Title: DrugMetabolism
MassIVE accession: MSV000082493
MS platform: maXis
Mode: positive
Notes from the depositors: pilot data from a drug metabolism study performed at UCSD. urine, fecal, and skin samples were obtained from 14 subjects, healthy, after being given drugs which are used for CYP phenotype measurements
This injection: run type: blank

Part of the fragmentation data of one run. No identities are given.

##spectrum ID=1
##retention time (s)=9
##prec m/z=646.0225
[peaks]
216.9190; 29
384.7879; 29
472.8638; 47
524.8655; 29
530.7405; 43
535.8757; 32
592.9330; 31
643.9401; 52
644.0104; 1000
646.0166; 108

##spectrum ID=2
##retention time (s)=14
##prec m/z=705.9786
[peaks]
84.0583; 33
84.9128; 35
520.7849; 36
541.8915; 32
598.8859; 57
600.9205; 30
644.0128; 1000
645.0118; 167
652.3931; 30
705.9697; 102

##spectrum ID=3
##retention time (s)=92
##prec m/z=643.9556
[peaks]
226.9448; 1000
257.8405; 667
439.9281; 812
504.7519; 458
540.7097; 542
546.8031; 521

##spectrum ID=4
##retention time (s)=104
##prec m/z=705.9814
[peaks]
83.0195; 36
84.9135; 51
298.9005; 40
358.9604; 39
449.3642; 54
555.8605; 33
643.9460; 38
644.0132; 1000
645.0219; 237
705.9838; 112

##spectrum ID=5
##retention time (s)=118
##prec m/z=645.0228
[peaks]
128.9570; 239
278.8958; 293
443.7141; 196
465.1678; 185
466.8478; 283
474.8528; 391
525.9767; 337
575.3317; 304
645.0147; 1000

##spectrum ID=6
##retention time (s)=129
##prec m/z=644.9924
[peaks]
533.8597; 538
535.8715; 1000
538.7394; 564
541.2253; 564
547.6594; 564
568.4739; 641
588.8874; 513
605.0602; 641
622.0259; 590
643.2911; 718

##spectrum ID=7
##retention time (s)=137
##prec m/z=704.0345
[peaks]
270.9688; 90
455.9714; 144
460.8544; 104
583.7706; 77
610.9076; 88
622.0209; 77
644.0135; 1000
645.0252; 229
646.0134; 72
659.8457; 82

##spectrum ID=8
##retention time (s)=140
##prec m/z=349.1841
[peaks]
86.0978; 78
173.0294; 83
231.0868; 108
259.9460; 53
306.9444; 56
312.0365; 58
349.1827; 1000

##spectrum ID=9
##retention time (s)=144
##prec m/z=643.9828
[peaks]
292.9262; 1000
374.8946; 461
387.1199; 461
509.7823; 365
597.1617; 692
611.7424; 731
622.0209; 461

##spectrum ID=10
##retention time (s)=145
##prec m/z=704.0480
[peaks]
80.9478; 58
448.9249; 56
506.9089; 66
547.7208; 60
592.8674; 52
598.3886; 69
622.0342; 109
644.0137; 1000
645.0214; 109
660.4637; 66

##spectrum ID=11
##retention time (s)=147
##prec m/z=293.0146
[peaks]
249.0026; 91
272.9160; 67
293.0173; 1000

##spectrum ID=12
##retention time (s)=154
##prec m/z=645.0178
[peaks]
82.9460; 976
135.0111; 714
274.0900; 571
303.8906; 762
335.0063; 952
405.2131; 1000
458.1830; 1000
482.9490; 666
574.1162; 548
643.1191; 643

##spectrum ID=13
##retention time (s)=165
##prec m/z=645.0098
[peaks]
129.1091; 483
292.0256; 288
300.9819; 347
410.8300; 254
475.8552; 271
492.8130; 297
548.8830; 398
560.6646; 271
600.0522; 254
645.0138; 1000

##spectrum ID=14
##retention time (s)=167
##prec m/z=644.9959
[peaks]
108.8606; 653
248.9159; 1000
389.1822; 531
394.8064; 510
446.8434; 612
448.9128; 490
581.9294; 551
587.0242; 653
593.1597; 551
633.8605; 531

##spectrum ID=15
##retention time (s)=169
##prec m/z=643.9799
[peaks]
176.0347; 617
331.9435; 567
486.0323; 700
486.9305; 1000
498.5620; 533
511.9822; 483
531.2398; 617
542.9757; 783
565.8519; 500
641.5074; 550

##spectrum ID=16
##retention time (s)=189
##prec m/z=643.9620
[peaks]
89.0598; 614
134.9997; 666
223.9141; 509
409.9113; 684
442.9211; 509
455.5121; 912
509.3990; 790
546.8467; 544
602.0179; 1000
618.4644; 597

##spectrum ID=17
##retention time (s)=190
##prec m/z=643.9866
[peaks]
257.1364; 544
273.1451; 696
450.7046; 805
474.8975; 1000
507.9412; 631
549.3781; 805
554.9594; 761
599.8631; 631
621.8127; 739
641.7861; 674

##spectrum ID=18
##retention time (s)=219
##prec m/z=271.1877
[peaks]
159.9758; 61
174.1346; 69
193.1639; 119
196.1426; 74
250.0748; 84
256.2631; 145
266.9178; 63
271.1870; 1000

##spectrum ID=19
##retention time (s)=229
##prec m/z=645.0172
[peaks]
83.0252; 733
176.0309; 644
385.0236; 822
390.8430; 800
427.0211; 644
513.8792; 711
517.0039; 666
521.9708; 644
556.7519; 689
645.0159; 1000

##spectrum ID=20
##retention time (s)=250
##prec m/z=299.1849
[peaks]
159.9526; 67
234.9385; 56
237.9021; 86
252.9399; 117
254.9671; 109
299.1847; 1000

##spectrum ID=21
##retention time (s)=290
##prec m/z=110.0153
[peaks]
78.9987; 247
83.9976; 125
87.0030; 38
88.0042; 821
89.0005; 51
96.0116; 75
97.0098; 1000
98.0023; 118
100.0150; 48
106.0154; 188

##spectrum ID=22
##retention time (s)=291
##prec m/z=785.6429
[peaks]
184.0721; 1000
369.2631; 90
448.7760; 106
638.8984; 106
677.0555; 120
705.5356; 80
759.9521; 96
781.6083; 83
783.5721; 133
785.6369; 90

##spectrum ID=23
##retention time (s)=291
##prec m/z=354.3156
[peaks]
77.0044; 100
77.0425; 114
85.1015; 111
121.0688; 106
295.2757; 123
313.2938; 292
331.3002; 1000
332.3127; 149
349.3105; 380
354.3149; 266

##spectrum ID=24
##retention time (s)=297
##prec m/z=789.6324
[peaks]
184.0757; 1000
184.8901; 68
283.9071; 72
424.7352; 91
518.0479; 78
568.9307; 74
623.8358; 76
785.6564; 138
786.6592; 87
787.6542; 97

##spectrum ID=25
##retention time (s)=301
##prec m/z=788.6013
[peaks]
184.0376; 42
184.0738; 1000
185.0783; 77
530.6534; 62
615.0044; 45
673.5611; 43
721.5060; 45
746.8529; 50
786.6501; 61
788.6127; 514

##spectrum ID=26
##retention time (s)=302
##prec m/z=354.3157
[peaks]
75.0258; 174
117.0723; 162
142.1094; 159
147.0821; 171
175.1184; 291
313.2919; 645
314.2897; 190
331.3045; 1000
332.3100; 361
349.0289; 162

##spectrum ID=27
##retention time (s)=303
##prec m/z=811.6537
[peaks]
184.0745; 1000
184.1807; 84
224.0038; 55
496.7490; 82
525.2059; 56
544.8959; 55
682.9453; 53
721.5890; 55
728.9432; 60
751.5172; 93

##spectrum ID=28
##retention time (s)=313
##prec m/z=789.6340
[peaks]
124.9992; 36
132.9860; 40
184.0736; 1000
185.0739; 116
318.8043; 48
451.3026; 42
785.6507; 52
786.5984; 42
786.6516; 37
787.6609; 49

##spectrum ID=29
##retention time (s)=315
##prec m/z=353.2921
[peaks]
75.0249; 117
77.0043; 162
95.0150; 123
107.0433; 123
118.1083; 120
127.0951; 213
313.2937; 859
319.2949; 114
331.3046; 1000
349.3188; 183

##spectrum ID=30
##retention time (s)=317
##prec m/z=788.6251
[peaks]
98.9243; 21
174.9563; 31
184.0748; 1000
221.0905; 26
410.7333; 27
785.6504; 49
786.6154; 28
